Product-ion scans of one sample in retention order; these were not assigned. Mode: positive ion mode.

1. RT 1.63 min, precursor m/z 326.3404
{(326.3413, 1.00) | (309.2214, 0.12) | (102.0921, 0.05) | (291.1953, 0.04) | (88.1137, 0.03) | (183.1001, 0.02) | (309.2722, 0.02) | (209.1716, 0.02) | (273.1830, 0.02) | (308.2586, 0.01) | (208.1701, 0.01) | (309.1683, 0.01) | (117.0936, 0.01) | (59.0516, 0.01) | (175.1308, 0.01) | (249.1835, 0.01) | (291.2309, 0.01) | (57.0728, 0.01)}

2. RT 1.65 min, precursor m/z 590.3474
{(590.3464, 1.00) | (88.1134, 0.23) | (573.3893, 0.02) | (532.3348, 0.01) | (573.4180, 0.01) | (510.4458, 0.01) | (291.2294, 0.01) | (503.2501, 0.01) | (477.0518, 0.01) | (573.3428, 0.01) | (530.1849, 0.01)}

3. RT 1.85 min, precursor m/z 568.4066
{(510.3538, 1.00) | (568.4070, 0.14) | (184.0731, 0.14) | (492.3446, 0.08)}

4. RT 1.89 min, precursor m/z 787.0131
{(532.3353, 1.00) | (787.0087, 0.29) | (473.2625, 0.19)}

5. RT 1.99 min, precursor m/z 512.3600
{(512.3602, 1.00) | (184.0730, 0.15) | (494.3506, 0.11) | (185.0762, 0.07) | (186.0776, 0.05) | (104.1079, 0.04) | (105.1113, 0.02) | (329.2952, 0.01) | (124.9999, 0.01) | (86.0980, 0.01) | (510.7225, 0.01) | (435.2763, 0.01)}

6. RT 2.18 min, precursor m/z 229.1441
{(59.0624, 1.00) | (127.9549, 0.68) | (211.1329, 0.66) | (123.0794, 0.54) | (168.9813, 0.48) | (229.1469, 0.46) | (95.9613, 0.42) | (212.1655, 0.36) | (54.9424, 0.27) | (212.0903, 0.27) | (212.1151, 0.27) | (113.9530, 0.26) | (194.0968, 0.25) | (151.0753, 0.22) | (129.9814, 0.21) | (127.0847, 0.21) | (97.0660, 0.18) | (211.0998, 0.18)}

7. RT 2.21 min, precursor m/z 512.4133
{(512.4145, 1.00) | (327.1983, 0.30) | (184.0738, 0.10) | (133.0871, 0.09) | (185.0785, 0.06) | (494.3515, 0.06) | (177.1104, 0.05) | (495.3891, 0.05) | (89.0614, 0.03) | (186.0784, 0.03) | (327.2824, 0.03) | (221.1351, 0.02) | (452.1694, 0.01) | (104.1108, 0.01) | (105.1133, 0.01) | (453.1708, 0.01)}

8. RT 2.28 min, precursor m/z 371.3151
{(59.0631, 1.00) | (371.3189, 0.56) | (129.0523, 0.25) | (88.1137, 0.22) | (259.1880, 0.20) | (101.1262, 0.15) | (207.0346, 0.14) | (355.0737, 0.14) | (294.2096, 0.13) | (146.0986, 0.12) | (242.1439, 0.11) | (129.0580, 0.08) | (111.0480, 0.08) | (89.1097, 0.07) | (137.1257, 0.06) | (329.1989, 0.04) | (267.0070, 0.04)}

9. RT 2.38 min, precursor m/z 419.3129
{(419.3174, 1.00) | (149.0232, 0.65) | (275.1616, 0.26) | (363.1905, 0.18) | (307.1102, 0.18) | (293.1733, 0.15) | (167.0317, 0.11) | (127.1480, 0.10) | (251.0533, 0.09) | (358.9706, 0.08) | (384.2829, 0.07) | (71.0895, 0.06) | (57.0738, 0.06) | (229.9645, 0.05) | (85.1059, 0.05) | (256.9662, 0.05) | (358.9544, 0.04) | (198.9613, 0.04)}

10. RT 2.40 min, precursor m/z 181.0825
{(98.9761, 1.00) | (181.0833, 0.63) | (140.0028, 0.28) | (54.9884, 0.09) | (135.0838, 0.05) | (123.0421, 0.04) | (153.0671, 0.04) | (56.9647, 0.03) | (164.0917, 0.03)}

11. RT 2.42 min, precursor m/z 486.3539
{(486.3558, 1.00) | (88.1131, 0.38) | (399.2426, 0.03) | (469.2758, 0.02) | (469.3501, 0.02) | (325.3050, 0.02) | (59.0700, 0.01) | (399.3568, 0.01)}

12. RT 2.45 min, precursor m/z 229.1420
{(127.9551, 1.00) | (168.9830, 0.83) | (169.0841, 0.73) | (211.1351, 0.69) | (59.0618, 0.65) | (187.1443, 0.62) | (187.1085, 0.45) | (212.1070, 0.45) | (128.9680, 0.45) | (95.9620, 0.45) | (211.1672, 0.43) | (95.0834, 0.35) | (127.0842, 0.33) | (123.0816, 0.30) | (120.0862, 0.30) | (54.9400, 0.29) | (113.9495, 0.29) | (154.9768, 0.28)}

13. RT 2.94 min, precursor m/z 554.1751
{(371.1005, 1.00) | (355.0693, 0.65) | (554.1753, 0.30) | (223.0628, 0.25) | (281.0505, 0.19) | (266.9984, 0.16) | (537.1485, 0.10) | (207.0314, 0.07) | (519.1383, 0.06) | (297.0810, 0.05) | (341.0162, 0.03)}

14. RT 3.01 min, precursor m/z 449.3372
{(449.3370, 1.00) | (59.0636, 0.41) | (388.9804, 0.06) | (367.2787, 0.04) | (284.9864, 0.03) | (366.2489, 0.02) | (310.8880, 0.01) | (310.9627, 0.01) | (389.0681, 0.01) | (389.1655, 0.01)}

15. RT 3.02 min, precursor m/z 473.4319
{(473.4310, 1.00) | (88.1137, 0.96) | (413.2541, 0.07) | (88.0753, 0.05) | (293.1805, 0.04)}

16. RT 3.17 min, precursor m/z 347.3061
{(329.2909, 1.00) | (327.2929, 0.19) | (330.0075, 0.18) | (330.1526, 0.17) | (273.2658, 0.15) | (301.2144, 0.14) | (330.3115, 0.14) | (287.1534, 0.14) | (330.0247, 0.14) | (110.1040, 0.13) | (81.0699, 0.11) | (98.9834, 0.09) | (95.0864, 0.09) | (151.1128, 0.09) | (68.0642, 0.08) | (228.1542, 0.07) | (196.0967, 0.07) | (330.2065, 0.06)}

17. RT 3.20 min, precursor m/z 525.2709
{(465.2503, 1.00) | (525.2724, 0.44) | (391.2131, 0.15) | (367.2823, 0.06) | (213.0041, 0.05) | (181.0836, 0.03)}

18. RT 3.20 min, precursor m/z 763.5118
{(763.5185, 1.00) | (727.5377, 0.21) | (653.4998, 0.16) | (419.2233, 0.14) | (383.2468, 0.11) | (309.2114, 0.10) | (401.2582, 0.10) | (690.4537, 0.09) | (635.4811, 0.07) | (635.4989, 0.04) | (703.2216, 0.03) | (451.2253, 0.02) | (475.2914, 0.02) | (615.3932, 0.01) | (327.2266, 0.01)}

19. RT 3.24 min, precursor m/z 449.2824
{(59.0637, 1.00) | (367.2838, 0.23) | (389.2661, 0.05)}

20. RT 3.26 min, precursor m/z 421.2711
{(421.2724, 1.00) | (169.0258, 0.75) | (113.0004, 0.21) | (338.9731, 0.09) | (257.0043, 0.09) | (300.9907, 0.07) | (326.0443, 0.05) | (256.9720, 0.05) | (361.0472, 0.05) | (256.9557, 0.04) | (361.2159, 0.04) | (275.0107, 0.03) | (143.1502, 0.03) | (314.0073, 0.02)}

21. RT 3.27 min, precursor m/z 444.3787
{(444.3776, 1.00) | (59.0640, 0.32) | (427.3082, 0.06) | (427.3734, 0.04) | (310.2119, 0.04) | (315.1819, 0.03) | (309.2152, 0.02) | (185.1186, 0.02) | (88.1150, 0.01) | (139.1086, 0.01) | (315.2547, 0.01) | (409.3739, 0.01) | (361.2484, 0.01)}

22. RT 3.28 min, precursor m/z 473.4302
{(473.4337, 1.00) | (88.1132, 0.87) | (413.2684, 0.74) | (88.0777, 0.10) | (414.2660, 0.07) | (353.1989, 0.06) | (413.3638, 0.05) | (293.1783, 0.04) | (59.0631, 0.04) | (301.1401, 0.03) | (102.1300, 0.03)}

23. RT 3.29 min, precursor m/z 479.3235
{(88.1135, 1.00) | (479.3236, 0.71) | (59.0642, 0.27) | (89.1163, 0.22)}

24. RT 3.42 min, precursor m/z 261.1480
{(98.9759, 1.00) | (99.9796, 0.28) | (158.9965, 0.27) | (140.0018, 0.24) | (159.9991, 0.22) | (141.0042, 0.22) | (160.0356, 0.21) | (159.0327, 0.19) | (201.0623, 0.19) | (201.0263, 0.12) | (220.0562, 0.09) | (244.1953, 0.06) | (200.0600, 0.06) | (88.1127, 0.06) | (226.1499, 0.05) | (141.0391, 0.05) | (200.0232, 0.04) | (244.1197, 0.04)}

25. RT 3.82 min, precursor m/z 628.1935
{(371.1004, 1.00) | (355.0690, 0.82) | (628.1925, 0.82) | (445.1182, 0.28) | (223.0628, 0.24) | (281.0500, 0.16) | (341.0163, 0.16) | (266.9980, 0.14) | (429.0872, 0.13) | (593.1572, 0.09) | (297.0817, 0.08) | (611.1635, 0.07) | (207.0318, 0.05) | (241.0721, 0.03)}

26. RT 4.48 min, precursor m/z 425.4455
{(88.1133, 1.00) | (425.4455, 0.28) | (88.0767, 0.04) | (239.1499, 0.03)}

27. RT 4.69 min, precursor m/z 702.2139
{(702.2106, 1.00) | (371.0993, 0.48) | (355.0683, 0.47) | (445.1189, 0.33) | (429.0881, 0.32) | (341.0165, 0.20) | (281.0500, 0.12) | (667.1724, 0.11) | (223.0628, 0.10) | (297.0819, 0.08) | (266.9981, 0.07) | (519.1347, 0.03) | (315.0915, 0.02) | (207.0313, 0.02) | (685.1873, 0.02) | (651.1456, 0.02)}

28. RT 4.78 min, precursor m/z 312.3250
{(312.3260, 1.00) | (295.2266, 0.42) | (277.2155, 0.13) | (183.1012, 0.02) | (137.0593, 0.02) | (259.2051, 0.02) | (167.1430, 0.02) | (109.0648, 0.01) | (221.1178, 0.01)}

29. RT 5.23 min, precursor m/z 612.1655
{(612.1635, 1.00) | (281.0500, 0.96) | (355.0690, 0.82) | (297.0817, 0.62) | (595.1328, 0.28) | (223.0628, 0.25) | (207.0324, 0.10) | (299.0604, 0.10) | (373.0804, 0.08) | (371.0989, 0.06) | (266.9979, 0.05) | (487.0563, 0.03)}

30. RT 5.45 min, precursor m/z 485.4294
{(485.4293, 1.00) | (59.0632, 0.33) | (467.4565, 0.05) | (425.3385, 0.04) | (407.2506, 0.02) | (132.1440, 0.02) | (265.2724, 0.02) | (88.1153, 0.01) | (397.2892, 0.01) | (266.2831, 0.01) | (425.0461, 0.01)}

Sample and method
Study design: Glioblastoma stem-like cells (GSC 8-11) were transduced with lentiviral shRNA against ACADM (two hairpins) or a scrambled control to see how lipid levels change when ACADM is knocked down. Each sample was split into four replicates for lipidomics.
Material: standard lipid mix
Run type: standard
Study: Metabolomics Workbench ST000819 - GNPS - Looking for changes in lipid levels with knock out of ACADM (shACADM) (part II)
